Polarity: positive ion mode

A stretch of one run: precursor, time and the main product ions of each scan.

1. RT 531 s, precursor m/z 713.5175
99.0792 2
115.0740 2
117.0891 2
135.1196 1
147.1152 1
175.1354 2
195.1518 3
331.2207 2
457.2881 2
693.0992 2
699.9759 1
710.5609 2
710.5932 2
710.7048 1
711.4683 2
711.5129 2
711.5516 5
713.5192 100

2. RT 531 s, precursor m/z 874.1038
87.0465 4
159.1322 4
186.0877 3
214.1385 6
217.1028 4
234.1724 3
261.1706 4
331.7303 3
447.2997 3
524.4412 3
533.3165 3
564.3975 4
596.8997 3
619.3978 3
871.1319 4
872.4850 3
872.5855 15
874.1052 100

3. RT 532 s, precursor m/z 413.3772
95.0818 13
105.0535 6
123.1196 6
133.0959 6
145.0974 5
158.1031 4
169.1589 5
173.1431 5
213.1500 5
241.1961 6
283.0794 4
395.3287 6
395.3674 47
396.3712 18
410.4731 7
411.3018 7
411.3664 12
413.3733 100

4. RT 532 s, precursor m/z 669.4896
131.0758 3
158.9887 3
311.3065 4
345.2054 5
353.1984 4
353.3277 4
360.7488 4
445.2941 4
447.2806 5
564.3829 4
588.5905 4
622.4209 4
653.5395 4
660.5566 5
666.4333 5
667.4044 4
667.5065 9
669.4943 100

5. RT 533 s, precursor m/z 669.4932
87.0482 2
166.1280 4
195.1551 2
203.1852 2
227.1991 3
229.1376 2
233.1669 4
236.1455 2
249.7956 3
340.1153 2
397.3023 2
460.7763 2
469.3098 2
518.4283 3
576.3839 2
666.4388 4
667.4781 8
669.4912 100

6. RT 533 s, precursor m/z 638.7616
82.0392 6
108.0862 10
115.0823 9
117.0915 12
175.1330 8
214.1500 7
257.8281 8
282.1786 7
282.2849 11
325.3198 8
361.2256 8
389.2428 11
634.1743 8
635.1740 7
635.4258 15
635.4668 13
636.4750 12
638.7626 100

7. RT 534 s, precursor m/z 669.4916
81.0305 3
117.0908 3
175.1319 2
195.8090 2
249.1264 2
275.2145 2
311.3162 2
365.1896 2
385.2250 1
469.2767 2
571.5344 2
639.0110 2
666.2000 2
666.4335 3
667.4321 2
667.4826 2
667.5538 2
669.4907 100

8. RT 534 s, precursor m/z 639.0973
157.1223 8
185.1408 10
194.1185 9
216.1676 10
277.1798 10
293.2022 13
326.3079 13
340.2288 8
477.0258 9
524.3206 11
602.4072 9
622.4152 10
636.4518 10
636.4893 9
637.4174 18
637.4585 13
637.5087 22
639.0997 100

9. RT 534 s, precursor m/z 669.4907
101.0957 4
117.0907 4
161.1135 3
166.1240 4
173.1130 2
176.7891 3
303.2347 4
411.3484 3
447.3035 3
483.3165 3
631.4372 2
657.4095 3
666.4924 4
666.5485 6
667.3047 3
667.4440 5
667.5178 5
669.4911 100

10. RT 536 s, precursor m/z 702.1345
125.1286 11
141.1602 12
175.1357 33
262.2010 29
291.8460 12
299.1548 15
417.2451 12
525.8137 12
553.4720 11
685.5616 12
698.5370 14
698.5648 15
698.9921 15
699.4968 33
700.4282 13
700.4939 16
700.5379 16
702.1348 100

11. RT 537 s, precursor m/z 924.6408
175.1278 6
177.1478 6
229.9234 7
250.1558 7
453.9610 6
545.9709 7
559.3773 9
643.9568 8
789.9680 7
837.5720 7
898.3828 7
920.6866 7
921.6822 10
922.0093 54
922.1554 11
922.6536 13
923.0125 11
924.6320 100

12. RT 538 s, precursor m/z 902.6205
108.0852 7
226.1677 8
234.1726 9
307.1570 12
338.2083 7
419.3029 7
431.7814 8
515.2501 8
579.1503 8
679.4688 11
737.5139 7
803.2032 8
873.5840 8
895.8492 7
899.6186 10
900.6504 13
900.7125 7
902.6235 100

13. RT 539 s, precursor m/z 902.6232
108.0862 14
175.1305 9
184.0736 5
234.1823 6
252.1672 6
265.1671 6
356.9379 6
568.9270 6
626.3691 5
737.5107 6
884.6674 6
899.1317 7
899.2089 10
899.6613 11
900.1499 7
900.5306 8
900.6132 8
902.6266 100

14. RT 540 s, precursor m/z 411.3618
81.0634 10
87.0545 7
105.0675 6
106.0670 6
111.1244 10
119.0836 13
142.0934 6
151.1441 7
177.1180 6
201.1812 10
229.1982 6
242.1030 6
293.1789 8
363.2242 6
379.7745 6
409.3624 8
409.3927 9
411.3668 100

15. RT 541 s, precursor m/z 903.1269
87.0419 6
89.0604 4
137.0963 3
173.0794 3
175.1338 7
307.1477 3
331.2244 3
601.4799 4
733.3029 4
765.4824 4
830.2849 4
844.2305 4
879.5320 4
898.7322 4
900.1135 4
900.6404 6
901.6201 21
903.1241 100

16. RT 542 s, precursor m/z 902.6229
175.1371 3
181.1546 3
206.1375 3
234.1817 3
283.2693 3
291.7101 3
367.2462 3
407.3002 4
447.2975 3
494.9758 3
635.4423 3
854.5955 4
899.4680 3
899.6448 8
900.1551 4
900.6282 7
900.6910 4
902.6216 100

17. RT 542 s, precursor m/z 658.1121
87.0426 20
108.0846 15
115.0751 15
133.0864 19
175.1387 13
191.1340 13
193.0858 13
233.1760 17
319.1886 14
359.2224 13
401.2023 16
401.2354 26
403.2447 22
443.3279 15
655.4600 16
655.5089 28
656.4515 21
658.1164 100

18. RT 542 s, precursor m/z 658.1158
87.0462 14
108.0855 9
117.0933 14
184.8625 9
193.0851 11
233.1735 9
234.8311 9
235.1710 10
269.8476 10
273.1873 12
333.2134 9
377.1159 9
390.9885 11
403.2379 20
468.2559 11
655.4472 18
655.5432 9
658.1070 100

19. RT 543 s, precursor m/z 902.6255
87.0451 4
169.0524 3
215.1461 3
218.0446 3
273.1927 4
374.2321 3
633.4044 5
733.0258 5
737.5042 5
763.2806 3
843.9066 3
880.9514 3
898.5928 3
899.6208 7
900.0724 3
900.1369 5
900.6479 5
902.6219 100

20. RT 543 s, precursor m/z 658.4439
99.0607 8
115.0760 10
117.0930 8
137.1027 7
157.1005 7
161.1183 7
214.1369 8
233.1745 11
264.1735 9
271.9340 8
273.1834 12
351.2063 8
385.3082 7
401.2285 8
403.2368 16
406.7833 9
655.5285 11
658.4458 100

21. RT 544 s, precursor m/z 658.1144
99.0759 13
117.0906 14
157.1209 13
175.1321 14
252.1481 10
285.8154 9
291.2104 16
295.8716 11
305.8716 10
380.2788 10
425.7792 10
654.5286 12
654.9680 11
655.4506 11
655.4954 28
655.5442 11
656.4955 16
658.1071 100

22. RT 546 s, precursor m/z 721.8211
137.1065 16
139.0695 13
195.8125 12
206.1451 13
215.1380 13
233.1698 19
265.9653 13
270.8522 12
291.8385 13
307.9527 12
341.2917 13
389.2478 13
395.3658 13
631.1088 12
640.9362 21
719.4935 32
719.9497 21
721.8166 100

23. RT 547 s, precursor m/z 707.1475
108.0874 28
117.0896 21
166.1212 18
189.1091 14
233.1665 23
273.1594 14
281.1346 15
305.1787 14
311.2180 24
443.2997 15
468.3919 15
492.3674 19
575.8690 14
692.7023 14
703.4986 19
705.4818 17
705.5246 21
707.1411 100

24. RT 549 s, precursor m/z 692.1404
99.0788 58
117.0894 93
166.1228 51
190.8967 47
195.8055 48
206.1369 63
215.1458 79
216.1328 44
233.1727 100
247.8187 44
344.8969 52
404.2165 47
417.2649 59
638.8696 62
680.4651 51
689.0907 51
690.4676 51
690.5093 78

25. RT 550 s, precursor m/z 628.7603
79.0683 7
108.0849 14
115.0731 6
163.0769 7
175.1303 13
190.8984 10
195.1497 11
215.1532 23
291.2278 9
505.3319 12
608.3311 7
625.0214 10
625.4451 7
625.9340 12
626.4374 9
626.4971 9
626.9453 8
628.7616 100

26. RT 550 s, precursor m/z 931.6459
99.0782 9
117.0867 11
189.0099 6
340.9555 7
371.2840 7
453.2770 6
534.5160 7
618.4355 7
670.4689 7
688.4484 6
755.9349 7
777.0635 7
906.2276 6
928.6297 7
928.6644 9
929.4875 9
929.6432 14
931.6441 100

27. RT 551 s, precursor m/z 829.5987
79.0652 8
117.0937 10
124.0892 7
175.1323 7
247.8316 7
299.2193 7
491.0894 8
628.3880 8
641.9631 10
668.5732 8
770.5105 11
825.5455 8
825.6516 13
825.8062 11
826.0670 8
826.5460 10
827.5996 9
829.5964 100

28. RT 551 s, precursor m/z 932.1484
99.0773 5
109.0984 4
247.0898 5
262.1975 4
311.2967 4
311.8794 5
388.2632 4
391.2704 4
397.1835 6
409.7709 5
623.3130 4
640.9760 5
840.3459 5
928.6304 9
929.1879 6
929.6071 5
929.7644 4
932.1476 100

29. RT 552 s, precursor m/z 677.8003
81.0303 11
108.0835 24
117.0894 11
143.0856 11
157.1248 12
166.1260 15
175.1318 22
215.1444 9
233.1764 10
235.1595 11
339.8976 9
367.1064 12
402.2633 11
674.4877 12
674.6415 9
674.9399 15
675.4554 14
677.7916 100

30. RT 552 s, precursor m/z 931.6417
81.0284 5
117.0874 6
133.0838 4
340.2364 5
364.2311 4
395.2747 4
407.2774 5
449.3132 4
563.3765 4
761.5894 4
777.5939 5
786.5674 4
798.5126 6
848.6257 4
872.9283 5
929.1655 4
929.6878 4
931.6454 100

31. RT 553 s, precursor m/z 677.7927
117.0885 13
130.0992 11
175.1327 23
196.1548 10
215.1481 20
233.1752 19
248.1852 9
250.1490 9
267.1808 9
284.8190 10
301.2059 12
349.2581 16
390.3088 10
400.9432 9
615.4845 13
674.4847 12
675.4668 12
677.7894 100

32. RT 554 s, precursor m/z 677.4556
87.0424 10
99.0830 11
108.0860 16
113.0687 6
115.0746 10
117.0907 13
273.1875 7
331.2302 10
389.2569 7
407.3248 7
438.2874 7
523.8301 7
534.3889 6
611.0520 7
643.5490 6
674.9801 6
675.5067 11
677.4565 100

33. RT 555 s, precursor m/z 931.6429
134.0607 9
135.1199 9
145.1009 11
175.1304 10
476.3484 10
549.4469 10
595.2092 12
684.6430 13
800.5979 10
837.9927 11
875.2178 9
927.6541 10
927.8780 11
928.6447 12
929.1111 10
929.1667 10
929.6459 11
931.6490 100

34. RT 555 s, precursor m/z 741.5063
101.0526 8
108.0865 9
117.0951 11
135.1002 8
233.1749 15
267.8354 10
301.2244 9
355.2780 10
485.2874 11
489.3205 11
697.5563 8
737.5837 9
738.7219 15
739.0339 12
739.1790 12
739.4855 10
740.0045 8
741.5131 100

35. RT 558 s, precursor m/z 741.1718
115.0749 17
173.0767 15
173.0952 13
321.2054 13
327.3092 16
331.2289 14
395.7629 13
417.9420 13
640.3315 13
685.4463 16
707.4963 13
737.6527 19
738.2900 13
738.5086 21
738.5710 22
739.4713 16
739.5768 22
741.1640 100

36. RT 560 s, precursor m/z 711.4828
99.0766 12
115.0745 13
117.0900 21
137.1053 9
176.7921 11
209.0760 11
243.1567 9
285.2063 12
299.7428 9
313.1611 18
407.3138 14
505.3596 11
531.3599 11
584.8666 10
685.8169 11
709.5071 10
709.5701 10
711.4888 100

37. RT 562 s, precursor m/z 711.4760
79.0645 9
117.0900 16
168.1260 11
175.1311 15
244.1635 9
283.2599 16
295.1979 13
447.2914 13
505.3327 10
525.8506 9
540.3656 11
675.4584 13
682.4512 10
707.7087 10
709.4678 10
709.5634 10
709.6040 12
711.4827 100

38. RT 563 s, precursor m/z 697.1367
117.0972 9
137.1023 8
175.1321 15
190.8988 8
197.1132 6
215.1512 8
347.2466 6
347.9239 7
389.2538 7
412.9478 6
447.2867 8
496.3220 6
694.5176 6
694.9946 22
695.3619 7
695.3972 8
695.4851 26
697.1396 100

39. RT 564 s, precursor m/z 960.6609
235.1846 9
313.1970 7
356.0260 8
584.6442 8
622.4197 9
771.0125 7
791.5663 10
792.6058 7
793.5401 9
802.8876 7
858.0658 10
880.5761 7
894.2299 8
957.2061 9
957.6783 11
958.0080 20
958.6765 23
960.6617 100

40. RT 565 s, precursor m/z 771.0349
186.1268 18
199.0092 10
262.2494 35
263.2531 11
284.2777 18
297.1886 13
367.0536 10
463.3026 10
507.3144 11
572.5295 12
573.5390 10
590.5481 36
591.5544 14
690.9892 12
752.6033 21
767.5126 12
768.5504 16
771.0250 100

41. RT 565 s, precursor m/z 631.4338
87.0434 21
108.0863 15
173.0734 9
195.8002 11
237.1116 10
244.1673 17
298.8792 9
397.1123 15
447.2936 14
497.3469 10
505.3332 14
571.3953 10
589.6570 9
628.4489 12
629.4097 9
629.4440 11
629.7761 10
631.4355 100

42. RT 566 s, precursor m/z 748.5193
101.0738 8
260.1737 8
283.2608 22
335.2773 8
386.9242 12
406.3258 8
579.3737 8
668.2331 8
669.4875 8
701.8981 9
734.3319 13
745.4993 32
745.8352 35
746.0271 18
746.1674 27
746.4929 9
747.0156 11
748.5144 100

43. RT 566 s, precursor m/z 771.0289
99.1171 9
121.0991 8
262.2515 36
283.2745 13
339.8849 9
341.8927 11
496.3177 9
574.5494 11
590.5510 27
591.5454 17
612.9100 16
691.4758 9
735.4692 9
752.6075 22
753.6016 25
767.6595 11
769.0392 9
771.0314 100

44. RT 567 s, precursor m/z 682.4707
101.0959 14
166.1271 14
175.1332 13
197.0729 8
215.1483 20
331.1755 8
447.3023 15
460.3392 8
491.3100 8
588.8141 8
621.4143 10
625.3983 13
676.4772 9
679.4692 13
679.5044 13
680.3041 8
680.4618 11
682.4658 100

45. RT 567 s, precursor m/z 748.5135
165.0866 10
233.1747 11
253.8466 10
283.2672 37
284.2650 15
287.1421 10
301.7144 10
312.2467 14
460.8013 12
532.0270 12
697.1428 12
745.5044 23
745.5784 31
745.8387 64
746.1663 17
746.5338 42
746.8575 15
748.5096 100

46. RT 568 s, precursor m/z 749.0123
175.1327 17
237.1542 15
283.2629 25
331.7212 18
583.1214 18
584.8928 14
653.4705 15
696.7987 40
745.5056 30
745.8487 72
746.1716 20
746.3365 15
746.5115 43
746.8322 23
747.0422 19
747.3890 13
747.5123 37
749.0153 100

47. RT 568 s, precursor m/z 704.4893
99.0812 13
108.0839 9
115.0796 13
117.0888 18
175.1322 11
223.1451 13
233.1830 14
247.8447 10
283.2662 13
331.2177 10
373.1059 12
393.2129 9
554.3889 11
702.0176 17
702.1299 14
702.5092 34
702.6859 11
704.4828 100

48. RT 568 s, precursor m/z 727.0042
115.0748 6
117.0869 7
166.1260 6
175.1328 9
208.1419 6
283.2674 19
354.9064 8
388.2291 5
471.3366 6
482.3186 6
685.4460 10
723.2998 9
724.0237 26
724.2411 13
724.5208 37
724.5647 13
724.7488 12
727.0009 100

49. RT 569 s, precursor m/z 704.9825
85.0981 10
117.0921 13
157.1180 14
165.0509 12
265.1107 11
283.2619 16
351.7474 16
438.3014 12
504.3279 11
535.3416 11
602.2109 11
611.4052 12
670.5333 13
702.4706 12
702.5156 19
703.4204 14
703.4795 19
704.9908 100

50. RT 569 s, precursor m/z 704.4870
99.0794 5
117.0934 9
168.0999 5
173.1246 4
243.1557 5
262.7080 6
283.2604 6
284.2708 15
365.7538 5
411.2957 6
466.3307 5
593.3828 5
701.3770 6
701.4956 9
701.5444 6
702.0114 13
702.4823 10
704.4841 100

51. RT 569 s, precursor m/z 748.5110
85.1001 9
115.0736 10
117.0874 12
157.1181 11
176.7843 9
224.1700 9
229.1441 9
283.2624 11
405.3235 9
415.2684 9
745.5024 83
745.8390 47
745.8840 16
746.0291 16
746.1712 100
746.4954 28
746.8412 17
748.5104 90

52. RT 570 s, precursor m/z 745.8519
249.1712 15
272.2940 16
284.2682 18
419.2577 14
429.2859 14
440.2377 14
489.2921 16
505.3550 13
562.3589 18
577.4133 14
678.4607 14
697.1329 22
708.1865 13
735.0405 13
742.5240 42
743.1768 14
743.5283 16
745.8440 100

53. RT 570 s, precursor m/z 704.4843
101.0571 3
117.0903 9
118.0928 5
233.1654 6
244.1620 3
253.1057 3
253.8206 4
283.2642 8
284.2558 4
525.3558 4
648.4574 4
648.7947 4
682.7819 4
701.4649 10
701.5309 4
702.0069 10
702.4995 13
704.4866 100

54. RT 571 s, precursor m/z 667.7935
81.0295 10
87.0422 10
99.0766 10
108.0874 17
123.0874 9
137.1122 9
157.1128 8
175.1359 13
247.8304 12
283.2693 11
422.2866 10
438.7865 10
649.1246 11
664.4635 11
664.9480 14
665.0426 8
665.4327 9
667.7922 100

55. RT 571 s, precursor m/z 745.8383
99.0844 9
115.9590 8
175.1298 9
215.1443 11
239.1115 8
244.1695 7
384.7502 7
407.2500 11
450.2163 7
562.3557 7
637.4213 7
692.8034 8
742.0297 14
742.7502 8
743.5486 7
743.5994 10
743.8500 11
745.8384 100

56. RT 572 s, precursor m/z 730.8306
103.0697 12
235.1602 12
267.1258 12
268.8104 12
283.2680 13
427.2893 12
532.1061 12
690.2556 13
704.4904 18
726.4704 14
726.9997 74
727.3184 12
727.4604 15
727.5072 44
727.5736 23
728.0272 12
728.5388 14
730.8243 100

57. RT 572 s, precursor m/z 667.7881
113.0942 7
215.1487 7
233.1894 9
237.1617 8
253.8452 7
283.2600 10
295.2003 7
301.7135 9
324.2159 7
331.1886 8
350.7245 7
367.1996 9
389.2517 10
447.2854 9
553.3695 10
662.6818 12
665.5022 12
667.7901 100

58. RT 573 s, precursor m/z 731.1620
108.0847 17
115.0750 18
195.1435 32
216.1359 14
291.2233 16
302.7023 15
329.2258 15
368.3323 15
672.4739 16
716.1725 17
727.4973 37
727.5667 14
727.9964 18
728.4988 14
729.3057 14
729.4438 14
729.5417 38
731.1636 100

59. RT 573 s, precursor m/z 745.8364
113.0576 13
215.1412 10
410.9658 14
417.2631 10
421.2689 9
466.2995 10
496.3253 9
608.3488 10
682.4663 11
687.4680 11
703.9557 9
742.0377 10
742.5149 13
742.5514 22
742.7582 10
743.5816 14
744.1945 10
745.8391 100

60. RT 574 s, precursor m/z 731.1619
173.0702 6
175.1334 8
267.1680 6
311.2094 6
357.3557 7
361.2692 7
376.2927 9
709.4798 8
716.8336 7
727.4981 42
727.5523 8
728.0020 11
728.5114 7
729.1478 8
729.3677 8
729.5094 12
729.5834 17
731.1614 100

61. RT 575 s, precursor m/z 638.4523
130.0777 8
195.1465 9
211.0893 7
283.2679 14
322.2027 8
415.3053 11
567.3029 6
574.1122 6
608.2622 6
620.5925 9
623.3742 6
634.6793 8
634.9324 17
635.4244 17
635.5142 12
635.9911 6
636.4713 19
638.4448 100

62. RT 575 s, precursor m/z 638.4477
131.0849 5
133.0767 4
283.2598 8
284.2653 4
331.2178 3
338.1619 4
391.2868 4
465.3416 5
582.7056 4
619.5263 6
620.5906 5
635.1847 4
635.2838 4
635.4225 6
635.9604 5
636.2649 4
636.4477 9
638.4490 100

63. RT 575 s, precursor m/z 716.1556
108.0864 11
133.0854 7
137.1058 15
173.9951 8
225.1507 9
233.1745 14
235.1705 8
247.8252 8
273.1854 13
289.2000 7
337.2145 8
350.2084 8
353.2035 15
683.4907 7
713.4320 11
713.5321 10
713.5535 11
716.1561 100

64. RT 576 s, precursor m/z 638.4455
127.1476 3
146.9685 3
161.0522 3
181.0800 3
203.0786 4
283.2585 13
306.7467 4
336.0700 4
340.7718 3
438.8590 3
469.2906 3
511.2764 4
529.0316 3
634.9107 7
635.4211 10
635.9639 8
636.2225 3
638.4486 100

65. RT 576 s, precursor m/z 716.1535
117.0916 14
124.0860 10
157.1197 8
175.1332 14
195.8103 11
243.1928 14
244.1540 11
253.8262 9
316.2130 9
321.8809 10
446.3301 9
467.8087 11
525.3539 10
545.3245 8
564.3961 9
713.5172 9
713.5507 11
716.1530 100

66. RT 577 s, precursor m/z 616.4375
225.9351 24
229.9235 19
245.9388 41
247.9338 35
269.9378 50
289.9417 21
290.9265 19
311.9499 23
331.9566 34
351.9557 25
393.9699 54
413.9785 29
455.9921 21
475.9870 35
477.9874 33
540.0047 95
558.0203 29
616.4313 100

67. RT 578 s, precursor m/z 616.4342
212.9145 39
227.9267 28
245.9352 54
267.9414 34
269.9353 43
274.9328 26
287.9439 28
289.9406 37
290.9256 25
329.9595 26
331.9509 58
393.9694 88
413.9776 35
455.9857 48
475.9934 56
477.9876 29
540.0073 100
616.4353 96

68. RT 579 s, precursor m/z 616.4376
125.9905 12
227.9261 11
245.9349 10
247.9318 18
269.9382 13
274.9370 10
287.9500 14
289.9432 12
331.9523 21
393.9703 23
413.9749 23
415.9709 13
455.9901 17
475.9918 20
477.9913 17
540.0157 25
558.0131 30
616.4318 100

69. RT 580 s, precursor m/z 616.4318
225.9309 15
229.9222 21
245.9369 18
246.9180 17
269.9359 22
287.9482 11
288.9317 12
329.9538 13
331.9523 22
351.9612 17
373.9621 15
393.9694 21
476.0007 21
477.9934 20
540.0056 25
558.0134 23
613.9507 14
616.4389 100

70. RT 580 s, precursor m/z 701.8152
101.0941 8
117.0887 14
129.0911 8
162.9956 8
277.1762 7
282.1873 8
283.1151 7
299.1877 7
302.2056 8
351.9130 8
409.7643 7
411.2911 7
438.2879 9
505.3575 8
513.3381 7
699.4681 10
699.5664 12
701.8110 100

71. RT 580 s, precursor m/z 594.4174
253.0706 7
254.0587 8
263.0759 7
283.2626 15
293.1266 8
302.7118 7
311.3084 7
319.2179 8
365.1213 8
379.2040 7
492.9479 7
535.4431 8
590.6345 9
591.2960 8
591.3896 9
591.4346 8
591.6053 14
594.4196 100

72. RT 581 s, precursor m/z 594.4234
79.0651 8
90.0594 6
149.0599 6
190.9057 5
279.1107 7
283.2611 6
293.2466 5
305.1335 6
309.1089 7
310.3087 7
360.1556 5
409.1800 9
490.3971 5
591.1495 6
591.3980 16
591.4354 7
591.6047 7
594.4169 100

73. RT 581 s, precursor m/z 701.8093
117.0908 22
157.1031 9
202.0247 8
273.1917 8
278.6942 8
317.7234 12
327.1673 8
342.1727 7
398.9504 8
408.2605 7
437.7732 10
460.8092 7
496.8229 7
573.5793 9
616.9370 8
642.4810 9
699.4542 9
701.8115 100

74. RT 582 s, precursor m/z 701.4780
82.0344 8
99.0852 7
101.0965 11
195.1485 7
196.1414 8
217.0981 8
233.1753 15
267.1746 8
295.1939 8
325.8834 10
435.8406 9
438.2666 7
467.3086 15
545.3627 10
679.4677 9
697.6172 11
699.4974 9
701.4748 100
